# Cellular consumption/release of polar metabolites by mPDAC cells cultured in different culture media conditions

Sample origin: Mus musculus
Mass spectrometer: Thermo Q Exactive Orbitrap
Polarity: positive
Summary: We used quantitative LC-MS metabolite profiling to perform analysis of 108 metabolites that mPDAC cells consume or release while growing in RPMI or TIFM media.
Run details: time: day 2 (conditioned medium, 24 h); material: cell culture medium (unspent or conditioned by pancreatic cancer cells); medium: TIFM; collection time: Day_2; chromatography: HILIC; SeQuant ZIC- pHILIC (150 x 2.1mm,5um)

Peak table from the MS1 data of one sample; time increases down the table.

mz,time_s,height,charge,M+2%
299.157,525,5.1e4,-,-
205.097,525,4.9e4,-,-
153.040,525,4.4e4,-,-
310.311,526,1.3e5,-,-
638.011,526,8.5e4,-,-
950.712,526,7.9e4,-,-
213.160,526,7.0e4,-,-
147.081,526,6.3e4,-,-
154.087,526,6.3e4,-,-
199.108,526,6.1e4,-,-
586.853,526,4.9e4,-,-
155.118,526,4.6e4,-,-
243.110,527,3.7e5,-,-
247.106,527,1.7e5,-,-
150.113,527,1.2e5,-,-
123.041,527,1.1e5,-,-
319.172,527,7.8e4,-,-
158.101,527,7.3e4,-,-
122.027,527,6.9e4,-,-
184.064,527,6.9e4,-,-
234.918,527,4.7e4,-,-
272.259,527,4.5e4,-,-
256.176,527,4.2e4,-,-
217.111,529,1.2e5,-,-
234.118,529,1.2e5,-,-
228.100,529,1.2e5,-,-
189.088,529,8.3e4,-,-
209.154,529,5.7e4,-,-
164.137,529,5.4e4,-,-
156.139,529,5.2e4,-,-
388.343,529,4.4e4,-,-
297.218,529,4.3e4,-,-
150.634,530,2.0e5,-,-
290.270,530,1.2e5,-,-
178.108,530,7.5e4,-,-
203.103,530,6.7e4,-,-
114.092,530,6.0e4,-,-
402.885,530,5.4e4,-,-
140.082,530,4.2e4,-,-
289.153,531,4.6e5,-,-
168.077,531,3.4e5,-,-
162.107,531,2.0e5,-,-
132.077,531,1.9e5,-,-
279.120,531,1.8e5,-,-
158.057,531,1.5e5,-,-
247.130,531,1.5e5,-,-
154.117,531,6.9e4,-,-
424.038,531,6.6e4,-,-
198.191,531,6.2e4,-,-
268.105,531,4.9e4,-,-
240.171,531,4.5e4,-,-
177.070,531,4.3e4,-,-
300.260,532,1.7e5,-,-
203.115,532,1.3e5,-,-
950.934,532,9.4e4,-,-
222.113,532,8.0e4,-,-
279.160,532,7.7e4,-,-
266.127,532,7.5e4,-,-
103.087,532,7.3e4,-,-
208.134,532,6.1e4,-,-
128.071,532,6.0e4,-,-
396.917,532,6.0e4,-,-
192.144,532,5.0e4,-,-
171.105,532,4.7e4,-,-
118.082,532,4.6e4,-,-
250.179,532,4.2e4,-,-
212.114,533,1.7e5,-,-
211.130,533,1.2e5,-,-
148.061,533,1.0e5,-,-
334.141,533,9.2e4,-,-
197.151,533,7.5e4,-,-
272.127,533,6.8e4,-,-
316.189,533,5.9e4,-,-
438.380,533,5.8e4,-,-
360.325,533,5.2e4,-,-
237.137,533,4.1e4,-,-
205.069,535,3.1e5,-,-
280.166,535,2.0e5,-,-
357.136,535,1.4e5,-,-
263.136,535,1.3e5,-,-
253.079,535,1.1e5,-,-
174.097,535,8.3e4,-,-
240.176,535,8.1e4,-,-
337.135,535,6.9e4,-,-
216.124,535,3.9e4,-,-
280.154,536,8.8e4,-,-
376.898,536,7.9e4,-,-
250.989,536,6.8e4,-,-
238.992,537,1.7e5,-,-
260.975,537,9.0e4,-,-
80.948,537,9.0e4,-,-
240.990,537,7.0e4,-,-
314.147,537,5.5e4,-,-
233.064,538,4.8e5,1,-
203.016,538,3.3e5,-,-
300.202,538,5.4e4,-,-
127.922,538,4.0e4,-,-
218.103,538,4.0e4,-,-
500.891,538,3.9e4,-,-
162.136,538,3.9e4,-,-
354.337,540,1.7e5,-,-
181.034,540,1.5e5,-,-
254.070,540,1.2e5,-,-
131.082,540,1.1e5,-,-
302.137,540,7.4e4,-,-
276.145,540,6.3e4,-,-
583.174,540,6.3e4,-,-
134.118,540,5.5e4,-,-
686.199,540,5.5e4,-,-
330.203,540,4.9e4,-,-
146.093,540,4.9e4,-,-
212.109,540,4.6e4,-,-
240.087,540,4.4e4,-,-
370.235,540,4.0e4,-,-
163.110,540,3.9e4,-,-
320.167,541,6.1e5,-,-
228.108,541,1.5e5,-,-
91.059,541,1.1e5,-,-
722.979,541,7.5e4,-,-
720.981,541,7.3e4,-,-
265.159,541,4.7e4,-,-
687.203,542,2.6e5,-,-
716.026,542,2.4e5,-,-
362.084,542,1.3e5,-,-
424.004,542,7.5e4,-,-
176.078,542,6.7e4,-,-
184.074,542,5.8e4,-,-
361.088,542,3.9e4,-,-
289.335,542,3.8e4,-,-
159.052,543,1.6e5,2,-
714.029,543,1.4e5,-,-
284.107,543,8.9e4,-,-
210.098,543,6.5e4,-,-
318.940,543,4.9e4,-,-
313.984,544,7.0e4,-,-
94.053,544,4.8e4,-,-
497.061,545,7.3e4,-,-
448.052,545,4.8e4,-,-
194.010,545,4.6e4,-,-
637.978,545,4.0e4,-,-
338.051,547,1.4e5,-,-
353.233,547,1.2e5,-,-
340.048,547,9.5e4,-,-
554.057,547,9.2e4,1,-
336.088,547,5.1e4,-,-
179.041,547,4.5e4,-,-
550.065,547,3.9e4,-,-
717.062,548,7.1e5,-,-
719.059,548,3.3e5,-,-
707.077,548,1.7e5,-,-
874.075,548,1.2e5,1,58
552.062,548,7.6e4,-,-
607.061,548,6.5e4,-,-
226.069,548,6.2e4,-,-
551.064,548,5.9e4,-,-
177.044,548,5.8e4,-,-
444.058,548,5.8e4,-,-
79.007,548,5.2e4,-,-
870.080,548,4.7e4,-,-
723.052,548,4.7e4,-,-
709.074,549,7.0e5,1,-
721.056,549,1.1e5,-,-
873.076,549,1.0e5,-,-
872.077,549,9.1e4,-,-
336.054,549,7.2e4,-,-
446.054,549,7.0e4,-,-
871.078,549,6.7e4,-,-
79.229,549,6.5e4,-,-
501.055,549,5.7e4,-,-
79.451,549,5.0e4,-,-
605.065,549,4.9e4,-,-
171.077,550,6.4e4,-,-
342.045,550,4.7e4,-,-
130.050,551,1.6e5,-,-
252.145,551,1.1e5,-,-
499.057,551,7.3e4,-,-
876.552,551,4.7e4,-,-
718.023,553,2.9e5,-,-
233.064,553,2.9e5,-,-
215.095,553,7.0e4,-,-
182.034,553,5.0e4,-,-
105.043,554,6.4e5,-,-
198.098,554,4.8e5,-,-
720.020,554,2.5e5,-,-
271.143,554,1.6e5,-,-
135.067,554,1.6e5,-,-
174.088,554,1.1e5,-,-
146.981,554,9.7e4,-,-
153.078,554,8.0e4,-,-
722.979,554,7.8e4,-,-
212.066,554,7.0e4,-,-
90.074,554,6.7e4,-,-
394.354,554,6.6e4,-,-
138.050,554,6.1e4,-,-
250.989,554,5.6e4,-,-
227.125,555,4.5e5,-,-
302.072,555,4.0e5,-,-
212.114,555,3.7e5,-,-
254.116,555,3.2e5,-,-
149.115,555,2.9e5,-,-
